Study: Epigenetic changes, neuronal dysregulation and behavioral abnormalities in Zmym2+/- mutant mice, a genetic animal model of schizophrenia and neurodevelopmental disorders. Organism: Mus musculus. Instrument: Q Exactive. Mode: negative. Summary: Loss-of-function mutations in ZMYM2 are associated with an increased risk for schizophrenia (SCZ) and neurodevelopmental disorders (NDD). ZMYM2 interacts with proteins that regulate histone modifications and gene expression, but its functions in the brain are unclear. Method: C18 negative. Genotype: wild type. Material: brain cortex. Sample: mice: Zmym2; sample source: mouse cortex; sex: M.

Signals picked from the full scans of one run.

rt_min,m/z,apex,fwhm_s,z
19.78,132.057,1.0e6,1,-
19.78,110.007,9.6e5,13,-
19.78,141.020,9.1e5,1,-
19.78,155.036,8.5e5,1,-
19.78,147.068,7.6e5,1,-
19.78,171.067,7.4e5,1,1
19.78,186.078,7.4e5,1,-
19.78,158.047,7.2e5,1,-
19.78,89.014,7.1e5,1,-
19.78,143.036,6.9e5,1,-
19.78,159.067,6.9e5,1,-
19.78,170.047,6.6e5,1,-
19.78,213.089,6.3e5,1,-
19.78,184.062,5.7e5,1,-
19.78,118.005,5.5e5,1,-
19.78,120.020,5.0e5,2,-
19.78,182.047,5.0e5,1,-
19.78,198.078,4.8e5,1,-
19.78,139.015,4.8e5,7,1
19.78,134.036,4.8e5,1,-
19.78,225.089,4.3e5,1,-
19.78,196.062,4.3e5,1,-
19.78,123.056,4.2e5,9,-
19.78,121.052,4.1e5,1,-
19.78,93.009,4.1e5,1,-
19.78,105.046,4.0e5,1,-
19.78,211.073,3.9e5,1,-
19.78,104.025,3.9e5,1,-
19.78,108.020,3.6e5,1,-
19.78,252.100,3.6e5,1,-
19.78,107.996,3.5e5,3,-
19.78,144.056,3.5e5,1,-
19.78,169.052,3.3e5,1,-
19.78,213.078,8.3e5,2,1
19.78,214.070,3.8e5,3,1
19.80,133.999,1.5e6,3,-
19.82,131.036,1.1e6,1,-
19.82,130.041,4.5e5,1,-
19.82,157.052,3.9e5,1,-
19.84,146.011,8.9e5,2,-
19.84,123.056,3.3e5,3,-
19.88,130.041,8.4e5,2,-
19.88,107.044,6.6e5,2,-
19.88,141.020,4.9e5,2,-
19.88,155.036,4.2e5,2,-
19.90,133.999,2.1e6,3,-
19.90,146.011,8.9e5,2,-
19.91,120.057,4.3e5,3,1
19.92,134.894,1.9e6,7,-
19.92,83.025,1.1e6,3,-
19.92,146.011,1.1e6,2,-
19.92,141.017,6.9e5,7,-
19.92,149.989,6.5e5,4,-
19.92,149.988,6.2e5,4,-
19.92,139.015,5.0e5,6,1
19.92,149.986,3.8e5,2,-
19.92,107.996,3.3e5,3,-
19.92,145.052,1.7e6,1,1
19.92,107.036,1.7e6,1,1
19.92,130.041,1.3e6,1,1
19.92,107.044,1.3e6,1,-
19.92,90.009,1.1e6,1,-
19.92,157.052,1.0e6,1,1
19.92,116.025,8.3e5,1,-
19.92,172.062,7.1e5,2,1
19.92,133.052,6.9e5,2,1
19.92,118.041,6.5e5,1,-
19.92,132.056,6.1e5,1,1
19.92,91.030,6.0e5,1,-
19.92,155.036,5.4e5,1,-
19.92,92.025,4.8e5,1,-
19.92,186.078,4.8e5,1,1
19.92,213.089,4.7e5,2,1
19.92,171.067,4.7e5,3,1
19.92,147.067,4.4e5,2,-
19.92,159.067,3.7e5,4,1
19.92,198.078,3.4e5,1,1
19.92,158.047,3.3e5,1,-
19.92,117.021,3.2e5,1,-
19.92,121.052,3.2e5,4,-
19.95,107.036,9.3e5,2,-
19.96,83.025,5.5e5,1,-
